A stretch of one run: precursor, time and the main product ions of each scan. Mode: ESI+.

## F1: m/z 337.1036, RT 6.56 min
87.080	13
116.994	12
133.101	14
171.986	24
187.151	17
264.918	15
268.105	17
332.926	14
335.217	23
337.106	100

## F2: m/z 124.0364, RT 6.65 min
113.960	100

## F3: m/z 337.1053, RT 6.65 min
131.048	13
141.037	10
151.109	12
194.995	14
210.977	10
256.119	12
290.116	11
294.893	11
313.201	14
337.103	100

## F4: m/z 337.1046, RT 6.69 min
132.013	18
193.041	9
233.006	9
243.130	9
245.959	9
263.008	10
284.016	11
292.874	13
317.205	9
337.109	100

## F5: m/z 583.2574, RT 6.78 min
184.075	15
252.152	7
319.135	7
493.477	6
525.256	8
566.305	12
568.230	7
568.298	7
569.265	6
583.256	100

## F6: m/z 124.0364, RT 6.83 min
84.960	27
92.021	33
118.036	37
124.037	100

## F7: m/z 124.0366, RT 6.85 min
123.056	100
123.083	6
124.019	4
124.039	25
124.060	6
124.089	8

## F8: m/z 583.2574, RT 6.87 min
184.074	11
251.119	10
343.131	21
344.141	9
495.199	11
510.222	5
565.247	4
566.225	6
568.230	12
583.255	100

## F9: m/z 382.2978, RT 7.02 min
83.085	14
85.028	15
95.089	11
97.104	12
139.114	8
280.972	9
283.978	9
318.971	11
329.210	8
382.294	100

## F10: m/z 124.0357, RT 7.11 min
74.995	47
80.050	23
113.025	26
124.037	100

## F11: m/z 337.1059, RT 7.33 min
129.065	12
149.955	10
233.034	11
246.994	12
261.991	11
283.097	9
291.196	11
293.331	9
313.020	11
335.225	100

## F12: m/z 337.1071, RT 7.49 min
95.086	4
105.035	5
145.101	5
168.088	5
172.042	4
173.949	7
283.973	5
335.212	4
335.266	6
337.105	100

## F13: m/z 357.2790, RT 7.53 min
93.070	14
107.090	22
109.100	14
119.086	17
135.118	26
167.103	20
221.150	13
229.193	17
355.286	18
357.275	100

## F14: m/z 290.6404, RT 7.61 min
104.108	17
107.084	26
136.933	21
162.945	17
184.075	100
198.966	13
216.981	30
228.981	13
240.104	30
254.984	17

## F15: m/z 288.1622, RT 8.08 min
86.098	35
104.108	28
125.001	20
158.042	19
184.070	100
240.101	66
268.149	19
276.884	18
277.152	50
286.164	44

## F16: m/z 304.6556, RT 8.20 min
79.053	53
104.106	61
150.052	56
167.047	79
184.077	74
230.065	56
277.128	74
279.177	100
280.688	52
285.231	67

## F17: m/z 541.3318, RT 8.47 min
86.097	12
104.108	80
146.982	21
154.943	7
184.074	13
339.287	10
485.267	99
486.277	9
504.348	8
541.333	100

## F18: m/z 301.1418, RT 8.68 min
104.969	7
185.026	7
203.042	8
212.001	8
220.028	12
233.037	7
258.278	7
266.905	7
290.169	10
301.140	100

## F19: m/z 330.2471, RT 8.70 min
76.020	5
81.071	9
135.008	6
173.172	4
226.255	26
241.198	6
284.243	9
285.224	5
313.223	15
330.246	100

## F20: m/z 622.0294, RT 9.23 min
185.076	4
283.033	5
289.947	7
293.001	4
342.320	4
393.978	4
523.195	4
539.995	8
564.326	6
622.032	100

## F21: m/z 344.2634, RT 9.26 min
235.180	13
240.104	17
240.269	18
254.937	18
264.272	14
295.982	12
298.248	11
322.676	11
342.285	12
344.264	100

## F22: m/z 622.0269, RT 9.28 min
241.944	7
312.109	8
352.971	6
386.407	6
393.965	7
413.978	10
440.902	6
443.255	8
619.370	11
622.028	100

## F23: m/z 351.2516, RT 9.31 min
151.110	9
168.049	9
181.003	9
215.070	7
291.187	8
331.307	10
349.120	8
349.183	14
349.338	7
351.256	100

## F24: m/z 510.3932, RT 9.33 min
104.107	35
125.001	24
184.076	53
240.039	4
240.101	7
311.191	5
456.856	4
507.295	4
508.374	100
510.389	95

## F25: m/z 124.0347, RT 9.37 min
113.963	52
124.039	100

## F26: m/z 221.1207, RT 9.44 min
79.057	11
106.998	13
107.088	16
146.067	13
149.013	15
174.934	10
181.051	10
181.091	14
184.104	11
221.119	100

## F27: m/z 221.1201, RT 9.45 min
81.073	9
128.063	10
131.089	14
149.013	20
167.022	12
175.028	10
184.099	9
190.107	11
203.131	8
221.119	100

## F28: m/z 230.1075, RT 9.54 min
105.076	6
107.086	5
121.101	9
149.010	17
167.028	10
168.027	5
181.106	8
209.121	100
218.125	25
227.131	5

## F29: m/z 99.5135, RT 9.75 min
88.004	66
88.024	40
89.002	55
90.949	48
97.010	100

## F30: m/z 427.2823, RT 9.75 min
85.030	6
149.011	5
200.241	5
337.165	5
343.202	9
344.209	5
361.202	5
425.270	5
425.782	5
427.285	100

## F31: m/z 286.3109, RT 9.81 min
174.961	12
241.093	11
241.129	16
261.891	18
263.874	14
273.049	14
279.904	30
281.900	10
284.332	19
286.312	100

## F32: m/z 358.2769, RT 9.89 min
85.104	9
254.283	39
269.236	12
273.219	15
298.298	9
312.255	10
335.726	10
338.341	25
339.346	10
358.278	100

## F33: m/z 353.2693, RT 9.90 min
131.088	34
157.019	13
203.021	14
245.216	14
287.963	13
329.215	13
331.301	64
332.282	15
351.108	23
353.268	100

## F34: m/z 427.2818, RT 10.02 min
85.032	4
260.174	4
343.195	5
361.207	7
367.190	9
368.189	4
385.159	4
425.269	6
425.345	7
427.283	100

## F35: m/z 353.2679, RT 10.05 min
81.073	3
124.999	6
184.075	13
232.180	4
264.268	19
265.258	5
331.299	4
343.289	18
351.229	77
353.268	100

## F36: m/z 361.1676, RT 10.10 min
140.987	17
159.010	19
177.000	17
185.011	25
203.020	35
209.077	21
211.029	19
231.034	24
359.173	36
361.171	100

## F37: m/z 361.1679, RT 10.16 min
140.987	43
169.016	31
174.994	24
201.005	28
203.018	31
229.036	39
241.038	24
263.056	26
359.166	25
361.167	100

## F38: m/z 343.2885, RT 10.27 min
124.999	7
168.020	7
170.139	6
184.036	6
184.074	100
207.134	6
264.269	59
265.269	13
341.221	9
343.284	18

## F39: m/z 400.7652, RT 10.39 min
125.002	21
184.072	100
331.215	21
337.201	23
380.257	19
389.254	72
389.755	28
390.259	34
390.763	20
398.761	28

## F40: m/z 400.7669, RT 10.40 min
184.073	64
264.270	16
380.252	34
381.245	16
389.254	100
389.757	26
390.252	53
390.755	22
391.252	16
398.756	19

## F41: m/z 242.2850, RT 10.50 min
85.104	8
98.094	6
109.074	7
147.121	6
156.889	6
162.943	7
184.886	9
220.915	5
235.245	9
242.282	100

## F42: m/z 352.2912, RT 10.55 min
124.997	6
184.073	100
256.267	4
264.269	72
265.271	8
331.305	5
343.252	5
343.286	41
343.785	9
344.292	4

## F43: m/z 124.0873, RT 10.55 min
106.031	5
124.088	100

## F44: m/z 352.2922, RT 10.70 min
143.010	11
184.073	100
185.074	10
188.981	9
192.817	9
256.260	11
264.270	77
265.266	11
343.286	25
344.292	10

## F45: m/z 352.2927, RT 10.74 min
77.040	5
184.074	100
185.077	7
256.268	6
264.270	75
265.275	11
331.304	14
332.303	6
343.289	14
343.779	16

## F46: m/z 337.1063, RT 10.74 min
111.113	14
151.077	15
190.166	10
218.131	10
272.936	10
286.327	14
303.738	14
304.109	10
335.288	17
337.104	100

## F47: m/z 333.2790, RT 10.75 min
95.085	8
105.072	8
163.109	5
205.196	8
221.156	6
249.186	6
263.199	7
300.275	6
315.269	7
333.277	100

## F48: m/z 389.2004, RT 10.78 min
140.985	35
174.990	35
185.015	21
189.003	47
192.006	23
199.024	21
239.059	51
255.068	21
335.755	21
389.201	100

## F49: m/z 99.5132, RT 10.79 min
88.007	32
89.002	10
96.001	15
96.953	6
97.011	100

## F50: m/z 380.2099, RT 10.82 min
174.992	19
185.010	20
189.005	42
191.005	17
339.186	44
340.190	15
341.178	21
357.192	100
358.197	21
359.187	15

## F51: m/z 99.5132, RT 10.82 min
83.998	30
92.947	20
97.011	100
98.007	26

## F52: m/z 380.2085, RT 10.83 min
167.019	14
174.990	19
187.008	14
189.011	25
199.003	13
203.020	27
335.172	14
339.181	55
357.196	100
359.190	24

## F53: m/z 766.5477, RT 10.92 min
184.074	100
185.074	7
339.293	6
625.525	22
626.529	10
627.534	3
762.588	10
763.594	7

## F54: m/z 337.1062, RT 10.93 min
111.114	8
157.019	10
192.175	9
198.972	10
199.042	9
224.175	12
250.877	8
295.138	8
335.098	8
337.107	100

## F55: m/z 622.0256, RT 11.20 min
204.977	5
214.140	5
244.176	10
247.930	7
402.164	5
413.974	7
459.024	6
540.011	7
620.378	10
622.027	100

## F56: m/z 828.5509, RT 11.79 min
146.983	25
184.075	100
185.076	9
624.500	5
645.486	30
646.490	21
769.478	33
770.485	13
826.586	7
828.548	87

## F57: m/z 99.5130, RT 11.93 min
78.989	17
97.009	49
99.512	100

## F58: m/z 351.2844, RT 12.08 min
95.086	4
107.087	3
125.001	11
184.074	100
185.074	5
256.268	3
262.255	38
263.254	7
342.279	9
343.287	4

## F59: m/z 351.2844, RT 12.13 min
86.097	3
125.001	11
184.074	100
256.265	3
262.254	58
263.262	12
342.278	23
342.779	4
349.202	4

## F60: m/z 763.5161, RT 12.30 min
101.071	19
184.074	100
185.079	7
621.490	27
622.490	11
623.503	3
760.586	18
761.592	8
763.516	6

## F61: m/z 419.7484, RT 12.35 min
86.098	74
124.998	34
127.148	36
149.022	100
163.016	63
184.073	78
203.019	39
293.178	35
337.165	34
361.162	43

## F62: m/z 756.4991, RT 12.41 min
87.044	13
184.074	100
185.077	5
203.127	4
733.481	5
733.993	4
753.560	3
754.015	17
754.523	19
756.495	95

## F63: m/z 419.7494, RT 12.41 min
86.097	32
127.147	50
149.023	100
155.004	28
163.013	41
184.074	63
229.042	27
358.168	35
361.166	51
419.750	31

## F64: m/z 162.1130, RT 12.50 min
115.962	8
116.977	17
117.979	19
127.976	9
131.004	10
133.977	8
140.972	10
141.959	8
162.115	100

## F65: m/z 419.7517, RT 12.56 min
86.097	32
140.989	29
149.023	33
181.029	35
184.075	100
193.026	24
263.059	25
337.174	47
359.152	23
361.168	80

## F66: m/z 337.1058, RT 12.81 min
110.103	7
139.109	9
166.067	11
230.222	10
316.722	10
317.001	10
335.173	9
335.212	21
335.257	7
337.105	100

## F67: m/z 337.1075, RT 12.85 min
107.080	13
118.876	10
151.095	11
194.081	9
239.112	15
324.914	10
335.183	10
335.221	12
335.302	10
337.109	100

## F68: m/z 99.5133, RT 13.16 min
88.003	25
92.953	17
97.011	100

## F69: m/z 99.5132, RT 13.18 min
75.941	8
88.004	10
97.011	100
98.009	26

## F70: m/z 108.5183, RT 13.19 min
89.002	44
97.011	55
98.015	100
101.019	18
105.014	44

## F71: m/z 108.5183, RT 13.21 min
88.002	7
89.013	5
92.946	8
97.010	8
98.014	100
106.016	26
107.015	11

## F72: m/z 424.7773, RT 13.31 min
163.019	13
184.075	18
343.161	14
343.196	80
344.197	24
361.205	75
362.208	22
367.193	13
369.212	16
424.781	100

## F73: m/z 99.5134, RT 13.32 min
78.001	9
79.000	7
79.022	8
88.008	21
88.024	34
89.003	8
96.011	15
97.010	100
98.008	26

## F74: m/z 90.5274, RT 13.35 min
79.020	34
84.944	7
87.005	38
88.023	100

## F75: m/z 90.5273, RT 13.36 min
77.999	14
78.988	14
79.000	14
79.017	13
87.006	14
88.007	15
88.025	100

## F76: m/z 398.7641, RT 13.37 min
86.096	12
180.961	7
184.073	8
319.194	13
331.217	26
337.205	100
338.210	19
339.222	8
355.229	10
398.765	47

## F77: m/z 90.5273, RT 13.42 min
79.022	18
82.014	13
87.006	72
88.022	100

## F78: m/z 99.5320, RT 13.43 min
79.020	22
87.005	57
87.989	13
88.005	9
88.023	45
94.941	9
96.009	100
97.010	87
97.029	56
98.009	16

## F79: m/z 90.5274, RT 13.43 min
79.020	33
87.003	26
88.024	100

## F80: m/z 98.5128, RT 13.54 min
78.000	7
79.078	4
87.005	83
88.023	5
90.948	5
95.013	6
96.010	100

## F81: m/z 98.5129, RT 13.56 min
77.997	7
86.007	7
87.005	97
88.006	6
90.950	7
95.016	5
96.010	100
97.012	7

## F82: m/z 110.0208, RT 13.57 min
78.002	4
87.005	100
95.013	4
96.010	65
97.010	4
98.015	14
99.014	21
105.016	9
108.019	5
110.021	9

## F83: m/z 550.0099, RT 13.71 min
115.961	14
133.972	18
151.980	5
525.989	10
526.489	5
526.993	100
527.496	19
527.985	13
528.501	7
538.502	10

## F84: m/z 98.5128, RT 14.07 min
78.002	19
86.934	8
86.984	8
87.005	100
87.099	5
88.950	6
90.948	12
95.015	9
96.011	96
97.009	10

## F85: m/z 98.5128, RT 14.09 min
78.000	18
78.094	3
84.948	4
87.003	41
90.010	7
90.946	4
95.009	5
96.010	100

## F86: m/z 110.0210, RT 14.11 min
78.000	5
86.010	4
87.005	100
95.009	5
96.010	56
99.012	13
105.015	14
106.017	10
108.017	5
110.020	14

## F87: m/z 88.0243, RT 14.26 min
87.006	100

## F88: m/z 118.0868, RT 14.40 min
94.013	6
107.952	8
118.085	100

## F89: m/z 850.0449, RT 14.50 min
173.994	6
359.948	9
521.700	5
675.975	7
676.985	5
693.992	8
728.113	5
808.007	100
809.015	16
850.047	43

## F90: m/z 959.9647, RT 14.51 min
321.938	13
432.921	14
543.971	14
565.956	12
677.943	14
789.982	25
796.196	12
922.011	100
957.968	16
959.963	65

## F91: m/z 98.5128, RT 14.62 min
87.005	100
95.992	16
96.008	34

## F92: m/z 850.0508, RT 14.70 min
344.923	6
458.852	6
543.960	7
583.976	6
671.305	6
675.971	11
730.361	7
808.002	100
809.012	17
850.054	26

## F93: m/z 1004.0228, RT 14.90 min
86.097	12
403.968	8
408.947	7
489.976	7
686.835	8
747.847	7
854.995	8
943.995	100
944.978	22
945.033	14

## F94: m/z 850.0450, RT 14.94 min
161.033	8
245.935	12
319.938	9
360.929	9
449.958	10
675.985	23
808.005	57
809.016	12
812.615	8
850.040	100

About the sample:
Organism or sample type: Mus musculus
Acquired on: Bruker impact HD (Q-TOF)
Sample: material: placenta; time: embryonic day 17.5
Project: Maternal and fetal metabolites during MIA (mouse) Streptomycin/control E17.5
